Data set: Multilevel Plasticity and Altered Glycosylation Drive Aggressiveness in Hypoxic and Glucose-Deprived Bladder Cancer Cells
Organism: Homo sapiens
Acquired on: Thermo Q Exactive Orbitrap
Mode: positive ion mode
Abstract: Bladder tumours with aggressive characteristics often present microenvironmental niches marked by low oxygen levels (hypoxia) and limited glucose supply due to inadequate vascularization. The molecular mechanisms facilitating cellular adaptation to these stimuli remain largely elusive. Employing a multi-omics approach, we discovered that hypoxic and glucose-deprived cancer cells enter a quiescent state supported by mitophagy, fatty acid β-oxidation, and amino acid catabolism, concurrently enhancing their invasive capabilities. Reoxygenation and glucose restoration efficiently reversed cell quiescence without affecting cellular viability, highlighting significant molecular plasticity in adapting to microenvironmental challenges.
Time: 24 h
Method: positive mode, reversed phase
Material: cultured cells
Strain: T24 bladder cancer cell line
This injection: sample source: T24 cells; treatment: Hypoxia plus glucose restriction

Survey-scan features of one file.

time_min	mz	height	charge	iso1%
12.68	149.060	4.7e4	-	-
12.68	491.444	4.1e4	-	-
12.71	136.038	2.0e5	-	-
12.71	388.342	1.7e5	-	-
12.71	86.097	5.9e4	-	-
12.71	514.483	5.4e4	-	-
12.73	393.298	8.6e4	-	-
12.73	172.153	5.9e4	-	-
12.73	731.540	5.4e4	-	-
12.73	85.085	4.4e4	-	-
12.73	135.013	4.3e4	-	-
12.75	833.238	8.7e4	-	-
12.75	537.412	3.7e4	-	-
12.77	579.515	5.6e4	-	-
12.77	483.476	5.1e4	-	-
12.77	513.467	4.9e4	-	-
12.77	592.460	4.9e4	-	-
12.77	133.101	4.8e4	-	-
12.77	220.182	4.5e4	-	-
12.77	435.381	4.2e4	-	-
12.79	593.514	7.7e4	-	-
12.79	109.085	5.6e4	-	-
12.79	620.541	5.0e4	-	-
12.79	525.487	4.7e4	-	-
12.79	500.425	4.6e4	-	-
12.82	579.498	6.4e4	-	-
12.82	130.154	4.6e4	-	-
12.86	136.038	2.3e5	-	-
12.86	185.114	3.8e4	-	-
12.88	123.055	6.1e4	-	-
12.88	563.426	5.7e4	-	-
12.88	139.075	5.0e4	-	-
12.88	463.413	4.5e4	-	-
12.88	171.138	4.1e4	-	-
12.91	565.500	1.1e5	-	-
12.91	112.051	7.1e4	-	-
12.91	236.113	5.3e4	-	-
12.91	139.061	4.8e4	-	-
12.91	745.592	4.6e4	-	-
12.93	744.552	1.4e5	-	-
12.93	312.326	1.4e5	-	-
12.93	522.502	5.3e4	-	-
12.93	251.047	4.9e4	-	-
12.93	213.023	4.6e4	-	-
12.93	493.460	4.4e4	-	-
12.95	834.593	5.7e4	-	-
12.95	437.397	4.3e4	-	-
12.97	623.519	5.5e4	-	-
13.00	526.510	1.6e5	-	-
13.00	136.034	9.5e4	-	-
13.00	600.481	4.5e4	-	-
13.02	188.958	8.3e4	-	-
13.02	834.237	7.1e4	-	-
13.02	534.459	5.9e4	-	-
13.02	551.520	4.5e4	-	-
13.02	608.540	4.1e4	-	-
13.04	206.100	6.2e4	-	-
13.04	156.138	6.2e4	-	-
13.06	596.541	5.0e4	-	-
13.06	773.586	4.9e4	-	-
13.06	261.131	4.4e4	-	-
13.09	754.535	5.2e4	-	-
13.09	601.500	5.0e4	-	-
13.11	568.191	2.2e5	1	54
13.11	561.468	5.5e4	-	-
13.11	214.126	5.2e4	-	-
13.11	455.444	4.2e4	-	-
13.11	704.522	4.2e4	-	-
13.11	130.043	4.1e4	-	-
13.13	519.513	2.3e5	-	-
13.13	688.198	9.1e4	-	-
13.13	745.555	7.7e4	-	-
13.13	174.092	5.6e4	-	-
13.13	105.954	4.5e4	-	-
13.15	539.522	6.7e4	-	-
13.15	591.498	5.8e4	-	-
13.18	587.520	5.3e4	-	-
13.18	483.476	5.0e4	-	-
13.18	750.541	4.7e4	-	-
13.20	513.466	4.8e4	-	-
13.22	534.529	6.2e4	-	-
13.24	136.029	3.1e5	-	-
13.24	86.097	4.2e4	-	-
13.26	137.107	5.3e4	-	-
13.26	559.530	5.3e4	-	-
13.26	534.459	5.2e4	-	-
13.26	123.081	4.6e4	-	-
13.26	344.228	4.3e4	-	-
13.26	600.482	4.1e4	-	-
13.26	555.497	3.9e4	-	-
13.29	121.966	5.1e4	-	-
13.29	463.413	4.8e4	-	-
13.29	130.167	4.2e4	-	-
13.31	136.005	2.5e5	-	-
13.31	606.527	1.1e5	-	-
13.31	689.558	8.6e4	-	-
13.31	148.112	5.1e4	-	-
13.31	139.061	4.3e4	-	-
13.31	178.159	4.2e4	-	-
13.33	595.490	2.8e5	-	-
